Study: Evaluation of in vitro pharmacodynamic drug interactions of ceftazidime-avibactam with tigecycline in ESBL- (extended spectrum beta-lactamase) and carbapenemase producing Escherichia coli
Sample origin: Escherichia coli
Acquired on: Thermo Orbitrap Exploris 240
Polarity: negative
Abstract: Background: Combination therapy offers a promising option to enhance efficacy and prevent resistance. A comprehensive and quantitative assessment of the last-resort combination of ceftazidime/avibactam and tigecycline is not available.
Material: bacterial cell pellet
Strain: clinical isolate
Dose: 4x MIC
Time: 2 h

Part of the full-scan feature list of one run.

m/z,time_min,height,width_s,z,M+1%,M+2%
383.5486,12.37,2.0e5,7,2,27,-
788.0896,12.37,1.1e5,7,1,31,-
293.0508,12.37,1.0e5,7,-,-,-
136.8634,12.37,7.2e4,14,-,-,-
255.1101,12.38,4.3e5,5,1,14,-
295.1026,12.38,1.4e5,5,1,15,-
519.6147,12.38,9.5e4,4,2,41,-
106.0412,12.38,7.7e4,7,-,-,-
155.0020,12.39,5.8e5,29,-,-,-
165.0195,12.40,3.3e5,14,-,-,-
235.9538,12.42,1.3e5,28,-,-,-
78.9591,12.42,8.9e4,3,-,-,-
61.0182,12.43,2.0e6,3,-,-,-
236.9530,12.44,5.4e5,27,-,-,-
191.0200,12.44,4.5e5,2,-,-,-
246.9553,12.44,2.1e5,9,-,-,-
333.0036,12.44,1.2e5,3,-,-,-
184.9550,12.44,1.1e5,9,-,-,-
328.9814,12.44,8.9e4,3,-,-,-
237.9531,12.44,8.5e4,6,-,-,-
272.8834,12.45,9.4e5,3,-,-,-
195.9061,12.45,7.1e5,3,1,9,-
192.9116,12.45,2.2e5,3,-,-,-
273.8834,12.45,1.9e5,3,1,17,-
350.8612,12.45,1.1e5,3,1,33,-
245.1145,12.46,4.4e5,5,1,10,-
227.1040,12.46,1.4e5,5,1,15,-
343.0918,12.46,1.0e5,3,-,-,-
240.8429,12.46,7.8e4,3,-,-,-
194.9467,12.47,1.6e6,2,-,-,-
176.9362,12.47,1.3e6,2,-,-,-
182.9971,12.47,2.3e5,12,-,-,-
179.8847,12.48,1.3e5,10,-,-,-
401.0163,12.48,9.6e4,11,-,-,-
229.0120,12.49,1.8e5,7,1,9,-
136.8922,12.49,1.3e5,4,-,-,-
330.8797,12.49,1.2e5,11,-,-,-
176.9361,12.50,2.1e6,2,-,-,-
178.8845,12.50,1.0e6,10,-,-,-
213.0883,12.50,3.2e5,5,1,9,-
198.8934,12.50,2.6e5,10,-,-,-
329.0759,12.50,1.6e5,5,-,-,-
232.9026,12.50,1.2e5,13,-,-,-
328.9376,12.50,1.1e5,6,-,-,-
78.9591,12.51,1.6e6,11,-,-,-
197.8952,12.51,1.1e6,10,1,11,-
174.9471,12.51,6.0e5,18,-,-,-
231.0988,12.51,5.9e5,5,1,9,-
194.9008,12.51,4.6e5,10,-,-,-
292.9237,12.51,4.3e5,6,-,-,-
236.9029,12.51,1.4e5,13,-,-,-
296.8203,12.51,1.4e5,9,1,24,-
334.8801,12.51,1.3e5,8,-,-,-
278.9498,12.51,1.2e5,8,-,-,-
314.8803,12.51,1.0e5,16,1,13,-
384.9461,12.51,8.2e4,14,-,-,-
61.0182,12.52,2.0e6,5,-,-,-
216.9286,12.52,3.0e5,13,-,-,-
412.8829,12.52,2.2e5,8,-,-,-
198.9181,12.52,1.4e5,11,-,-,-
207.9923,12.52,1.1e5,11,-,-,-
158.9256,12.52,8.6e4,8,-,-,-
532.8412,12.52,7.7e4,9,-,-,-
254.9135,12.53,3.6e5,14,-,-,-
314.9057,12.53,3.5e5,11,-,-,-
184.9859,12.53,1.2e5,19,-,-,-
428.8568,12.53,1.0e5,8,-,-,-
61.0182,12.55,2.0e6,3,-,-,-
178.9729,12.56,2.0e5,16,-,-,-
434.8647,12.57,9.6e4,12,-,-,-
450.8388,12.57,8.6e4,11,-,-,-
336.8878,12.58,9.6e4,14,-,-,-
152.9865,12.60,4.0e5,13,1,5,-
116.9287,12.61,3.0e5,4,-,-,-
352.8501,12.61,1.8e5,11,1,27,-
280.9162,12.61,1.1e5,6,-,-,-
352.8617,12.61,8.1e4,14,-,-,-
180.9910,12.62,2.2e5,7,-,-,-
134.8948,12.64,6.4e5,7,-,-,-
314.9304,12.64,7.4e4,8,-,-,-
272.8833,12.65,8.9e5,8,-,-,-
155.0021,12.65,5.1e5,3,-,-,-
350.8613,12.65,1.1e5,6,1,25,-
217.0831,12.65,8.1e4,5,-,-,-
106.0412,12.65,7.4e4,3,-,-,-
273.8833,12.66,1.7e5,13,-,-,-
62.7833,12.66,8.8e4,4,-,-,-
195.9060,12.67,7.3e5,14,-,-,-
89.0245,12.67,3.5e5,43,-,-,-
196.9024,12.67,9.5e4,13,-,-,-
252.9244,12.67,9.4e4,14,-,-,-
234.9139,12.68,1.1e5,14,-,-,-
268.9162,12.68,9.1e4,11,-,-,-
311.1689,12.68,7.4e4,21,1,22,-
523.9996,12.69,1.0e5,7,-,-,-
274.8724,12.70,1.0e6,11,-,-,-
62.7837,12.70,7.8e5,4,-,-,-
275.8723,12.70,1.6e5,12,-,-,-
545.9811,12.70,1.2e5,8,1,13,-
155.0019,12.71,5.8e5,6,-,-,-
